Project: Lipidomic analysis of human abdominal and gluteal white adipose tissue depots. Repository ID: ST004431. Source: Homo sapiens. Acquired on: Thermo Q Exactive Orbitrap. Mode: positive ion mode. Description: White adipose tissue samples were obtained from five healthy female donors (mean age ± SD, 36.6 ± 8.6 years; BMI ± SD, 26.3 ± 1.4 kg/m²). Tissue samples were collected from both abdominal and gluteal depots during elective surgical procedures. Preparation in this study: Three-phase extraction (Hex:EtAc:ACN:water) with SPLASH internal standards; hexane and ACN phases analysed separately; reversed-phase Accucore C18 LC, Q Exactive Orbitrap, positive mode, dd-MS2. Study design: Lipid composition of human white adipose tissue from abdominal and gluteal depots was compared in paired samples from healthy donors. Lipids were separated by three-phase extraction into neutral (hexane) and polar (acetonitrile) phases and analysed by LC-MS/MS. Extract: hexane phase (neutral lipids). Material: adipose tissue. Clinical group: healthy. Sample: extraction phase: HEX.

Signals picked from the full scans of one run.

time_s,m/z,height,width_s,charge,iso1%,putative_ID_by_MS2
1296,876.9434,3.4e6,18,1,54,
1296,877.6413,2.0e6,13,-,-,
1298,876.8041,2.9e9,21,1,60,TG 52:2; C55H102O6 [M+NH4]+
1301,883.7633,5.5e6,42,1,22,
1301,897.7299,2.4e6,21,1,51,
1303,903.7278,2.4e6,21,-,-,
1306,952.8341,2.1e6,16,-,-,C61H110NO6+
1309,850.7883,1.7e9,18,1,58,
1309,577.5205,2.1e7,32,1,41,C37H69O4+
1309,858.7926,4.1e6,31,1,49,
1311,850.7215,7.8e6,16,1,62,
1311,850.8981,3.9e6,16,1,58,
1311,549.4890,2.0e6,21,1,40,C35H66O5 [M+H-H2O]+
1314,855.7427,2.6e7,26,1,56,
1314,888.8014,1.6e7,18,1,66,TG 53:3; C56H102O6 [M+NH4]+
1314,806.7611,3.2e6,16,1,40,C51H96O5 [M+NH4]+
1314,871.7170,2.1e6,31,1,64,
1317,881.7578,2.3e7,45,1,64,C55H102O6 [M+Na]+
1317,884.8070,6.4e6,13,1,54,
1317,575.5049,1.9e6,23,1,36,C37H67O4+
1319,916.8337,9.7e7,29,1,64,TG 55:3; C58H106O6 [M+NH4]+
1319,832.7770,4.2e6,18,1,65,C53H102NO5+
1322,551.5047,1.2e7,29,1,44,
1322,824.8369,2.7e6,10,1,63,
1322,523.4732,2.1e6,16,1,55,
1324,824.7724,6.0e8,16,1,57,
1324,862.7871,6.5e7,16,1,58,TG 51:2; C54H100O6 [M+NH4]+
1324,829.7274,1.6e7,18,1,61,
1324,834.7929,1.5e7,26,1,58,C53H100O5 [M+NH4]+
1324,845.7019,1.7e6,16,1,46,
1327,954.8493,3.0e7,13,1,65,TG 58:5; C61H108O6 [M+NH4]+
1327,942.8489,5.2e6,26,1,68,TG 57:4; C60H108O6 [M+NH4]+
1327,914.8172,4.8e6,16,1,60,TG 55:4; C58H104O6 [M+NH4]+
1327,867.7452,2.0e6,16,1,88,
1327,824.7086,1.7e6,13,1,73,
1330,890.8184,6.5e8,16,1,62,TG 53:2; C56H104O6 [M+NH4]+
1330,895.7732,2.4e7,13,1,63,C56H104O6 [M+Na]+
1330,918.8409,2.1e7,31,1,29,
1330,860.8087,1.5e7,16,1,62,
1330,874.7872,1.1e7,39,1,59,
1330,910.8227,4.5e6,13,1,69,
1330,849.7761,3.8e6,52,-,-,
1330,591.5362,2.9e6,26,1,45,C38H71O4+
1330,963.7604,1.7e6,13,1,68,
1332,838.7879,8.9e7,13,1,56,TG 49:0; C52H100O6 [M+NH4]+
1332,921.7887,3.7e6,26,1,68,
1332,822.7559,3.1e6,52,-,-,TG 48:1; C51H96O6 [M+NH4]+
1332,911.7497,2.5e6,13,1,56,
1332,980.8639,2.4e6,42,1,66,TG 60:6; C63H110O6 [M+NH4]+
1332,846.7569,2.3e6,39,-,-,C53H96O6 [M+NH4]+
1332,846.7933,2.1e6,16,1,48,C54H104NO5+
1335,808.7775,1.7e7,16,1,54,C51H98O5 [M+NH4]+
1335,843.7438,4.4e6,13,1,61,
1337,836.7713,1.6e7,13,1,60,TG 49:1; C52H98O6 [M+NH4]+
1340,864.8037,3.0e8,16,1,60,TG 51:1; C54H102O6 [M+NH4]+
1340,869.7589,1.3e7,16,1,64,C54H102O6 [M+Na]+
1343,930.8503,9.9e8,16,1,65,
1343,935.8042,3.9e7,16,1,63,
1343,951.7782,3.5e6,16,1,74,
1345,956.8646,4.9e7,16,1,65,TG 58:4; C61H110O6 [M+NH4]+
1345,1003.7944,3.6e6,16,1,71,
1345,930.9277,2.9e6,18,1,85,
1345,631.5679,2.7e6,18,1,50,C41H75O4+
1345,961.8230,2.1e6,13,1,68,
1348,982.8786,3.8e6,16,1,62,TG 60:5; C63H112O6 [M+NH4]+
1348,782.7608,2.9e6,13,1,62,C49H96O5 [M+NH4]+
1348,361.2227,1.8e6,193,-,-,Tributyl citrate; C18H32O7 [M+H]+
1351,912.8379,5.3e6,13,1,64,
1351,886.8258,5.2e6,16,1,60,
1353,977.7788,4.0e6,24,1,67,
1356,909.7886,5.0e7,21,1,66,
1356,904.7612,1.3e7,18,1,52,
1358,904.8355,2.1e9,18,1,63,TG 54:2; C57H106O6 [M+NH4]+
1358,603.5362,6.8e6,18,1,44,C39H71O4+
1361,904.9288,1.5e7,18,1,60,
1361,605.5520,1.2e7,26,1,42,C39H74O5 [M+H-H2O]+
1361,904.9100,9.5e6,16,1,80,
1361,904.9557,6.1e6,16,1,54,
1361,925.7622,5.4e6,21,1,53,C57H106KO6+
1361,904.9811,2.6e6,18,1,67,
1364,860.8096,1.5e7,13,1,59,
1366,938.8541,2.1e6,13,1,73,
1369,888.8395,7.9e6,40,1,64,C57H110NO5+
1369,878.7483,4.0e6,21,-,-,
1372,878.8199,1.7e9,18,1,60,TG 52:1; C55H104O6 [M+NH4]+
1372,577.5206,8.4e6,18,1,50,C37H69O4+
1372,580.5392,2.3e6,29,1,28,
1374,883.7740,4.8e7,24,1,58,C55H104O6 [M+Na]+
1374,951.7592,3.9e6,18,1,60,
1374,899.7467,3.6e6,26,1,63,C55H104KO6+
1377,834.7927,9.2e6,16,1,54,C53H100O5 [M+NH4]+
1380,912.8382,2.7e6,13,1,60,
1382,944.8647,1.1e7,39,1,72,TG 57:3; C60H110O6 [M+NH4]+
1382,916.8330,1.0e7,16,1,60,TG 55:3; C58H106O6 [M+NH4]+
1382,970.8827,1.6e6,42,1,61,C62H116NO6+
1385,862.8246,3.9e7,16,1,63,
1385,867.7801,2.8e6,21,1,65,
1385,852.8720,2.3e6,13,1,54,
1387,852.8041,5.0e8,13,1,59,
1387,857.7588,3.0e7,16,1,56,
1387,890.8175,2.4e7,16,1,61,TG 53:2; C56H104O6 [M+NH4]+
1387,579.5363,6.0e6,29,-,-,
1387,551.5049,4.1e6,13,1,37,
1387,873.7322,2.5e6,16,1,61,
1387,925.7485,2.3e6,11,1,60,
1387,848.8100,1.6e6,13,1,64,
1390,918.8496,1.2e8,16,1,64,TG 55:2; C58H108O6 [M+NH4]+
1390,923.8049,7.8e6,21,1,62,
1390,808.7777,2.3e6,13,1,70,
1395,866.8190,4.8e7,16,1,60,
1395,563.5413,2.7e6,29,-,-,
1398,958.8814,1.1e8,16,1,68,TG 58:3; C61H112O6 [M+NH4]+
1398,836.8092,3.7e7,16,1,56,C53H102O5 [M+NH4]+
1398,963.8364,9.6e6,18,1,69,
1398,841.7641,5.0e6,16,1,62,
1398,871.7745,4.1e6,16,1,87,
1401,984.8968,2.0e7,16,1,70,TG 60:4; C63H114O6 [M+NH4]+
1401,989.8522,2.3e6,16,1,64,C63H114O6 [M+Na]+
1403,892.8349,1.5e8,13,1,62,TG 53:1; C56H106O6 [M+NH4]+
1403,897.7899,1.6e7,16,1,68,C56H106O6 [M+Na]+
1403,864.8023,1.4e7,16,1,64,TG 51:1; C54H102O6 [M+NH4]+
1403,914.8561,2.1e6,34,1,65,C59H112NO5+
1403,913.7641,2.0e6,13,1,55,C56H106KO6+
1406,850.8253,1.9e6,13,1,58,
1406,881.7592,1.6e6,45,-,-,
1409,940.8705,2.3e6,16,1,70,
1411,810.7928,7.8e6,13,1,58,
1414,901.8068,1.9e6,130,-,-,
1414,820.7412,1.7e6,420,-,-,TG 48:2; C51H94O6 [M+NH4]+
1416,932.8669,4.8e8,19,1,65,TG 56:2; C59H110O6 [M+NH4]+
1416,937.8204,4.5e7,21,1,65,
1416,953.7944,5.1e6,21,1,67,
1416,1005.8095,2.8e6,19,1,67,
1422,888.8408,8.2e6,16,1,62,
1422,916.8713,4.7e6,16,1,66,
1422,846.7571,1.8e6,362,-,-,TG 50:3; C53H96O6 [M+NH4]+
1424,972.8959,8.3e6,16,1,71,TG 59:3; C62H114O6 [M+NH4]+
1424,942.8854,2.9e6,16,1,74,
1424,1129.0135,1.6e6,34,1,73,
1430,911.8048,5.4e7,21,1,62,
1430,906.7584,5.2e6,16,1,51,
1430,927.7786,5.2e6,24,1,66,C57H108KO6+
1430,906.7771,4.7e6,16,1,56,
1430,906.9718,2.0e6,13,-,-,
1432,906.8514,7.3e8,16,1,62,TG 54:1; C57H108O6 [M+NH4]+
1432,605.5518,4.5e6,16,1,43,C39H74O5 [M+H-H2O]+
1432,979.7923,3.9e6,16,1,62,
1438,862.8249,5.2e6,16,1,59,
1443,890.8562,1.6e7,13,1,60,
1443,895.8117,4.0e6,13,1,61,
1446,946.8811,1.8e7,19,1,64,TG 57:2; C60H112O6 [M+NH4]+
1446,951.8367,2.8e6,19,1,67,
1448,880.8355,1.7e8,13,1,61,TG 52:0; C55H106O6 [M+NH4]+
1448,986.9128,3.4e7,16,1,70,TG 60:3; C63H116O6 [M+NH4]+
1448,918.8476,3.4e6,21,1,73,TG 55:2; C58H108O6 [M+NH4]+
1448,579.5364,1.6e6,13,1,37,
1451,885.7900,2.6e7,16,1,61,C55H106O6 [M+Na]+
1451,991.8679,5.2e6,19,1,68,C63H116NaO6+
1451,901.7633,2.9e6,16,1,64,
1451,1012.9281,2.8e6,19,1,70,TG 62:4; C65H118O6 [M+NH4]+
1456,864.8402,1.7e7,13,1,58,
1456,894.8492,1.1e7,16,1,63,TG 53:0; C56H108O6 [M+NH4]+
1456,869.7952,6.4e6,16,1,58,
1456,899.8041,2.9e6,16,-,-,
1456,942.8857,2.2e6,16,1,73,C61H116NO5+
1459,920.8648,2.6e7,16,1,66,TG 55:1; C58H110O6 [M+NH4]+
1459,925.8200,6.4e6,16,1,65,C58H110NaO6+
1464,892.8325,4.2e6,16,1,57,TG 53:1; C56H106O6 [M+NH4]+
1467,881.7591,2.2e6,383,1,60,C55H102O6 [M+Na]+
1470,960.8962,6.6e7,19,1,68,TG 58:2; C61H114O6 [M+NH4]+
1470,965.8509,1.8e7,19,1,66,C61H114O6 [M+Na]+
1470,981.8245,2.3e6,19,1,68,
1472,838.8229,3.6e6,13,1,60,C53H108NO5+
1475,944.9018,5.0e6,19,1,68,
1475,949.8564,2.3e6,16,1,60,
1475,1000.9265,2.1e6,19,1,72,TG 61:3; C64H118O6 [M+NH4]+
1475,843.7784,1.9e6,13,1,58,
1478,970.9165,1.8e6,16,1,72,
1486,934.8821,9.1e7,13,1,65,
1486,939.8367,2.3e7,16,1,65,
1486,955.8101,3.3e6,13,1,59,
1496,974.9134,6.3e6,19,1,69,TG 59:2; C62H116O6 [M+NH4]+
1496,918.8878,3.8e6,24,1,68,
1496,979.8693,2.2e6,16,1,66,
1499,1014.9453,3.3e6,16,1,74,TG 62:3; C65H120O6 [M+NH4]+
1499,923.8427,2.2e6,24,1,68,
1507,908.8668,2.3e7,17,1,64,TG 54:0; C57H110O6 [M+NH4]+
1507,913.8222,8.7e6,17,1,63,C57H110NaO6+
1510,948.8978,4.6e6,19,1,62,TG 57:1; C60H114O6 [M+NH4]+
1513,892.8719,2.5e6,16,1,63,
1513,953.8532,1.8e6,19,1,62,C60H114NaO6+
1513,897.8271,1.7e6,16,1,63,
1521,988.9294,2.0e7,14,1,69,TG 60:2; C63H118O6 [M+NH4]+
1521,993.8845,7.9e6,19,1,72,C63H118O6 [M+Na]+
1527,972.9344,2.3e6,14,1,67,
1538,962.9140,1.5e7,16,1,67,TG 58:1; C61H116O6 [M+NH4]+
1538,967.8693,5.9e6,16,1,68,C61H116NaO6+
1548,1002.9455,1.7e6,16,1,65,TG 61:2; C64H120O6 [M+NH4]+
1551,946.9193,2.0e6,27,1,69,C61H120NO5+
1559,936.8982,1.7e6,25,1,68,
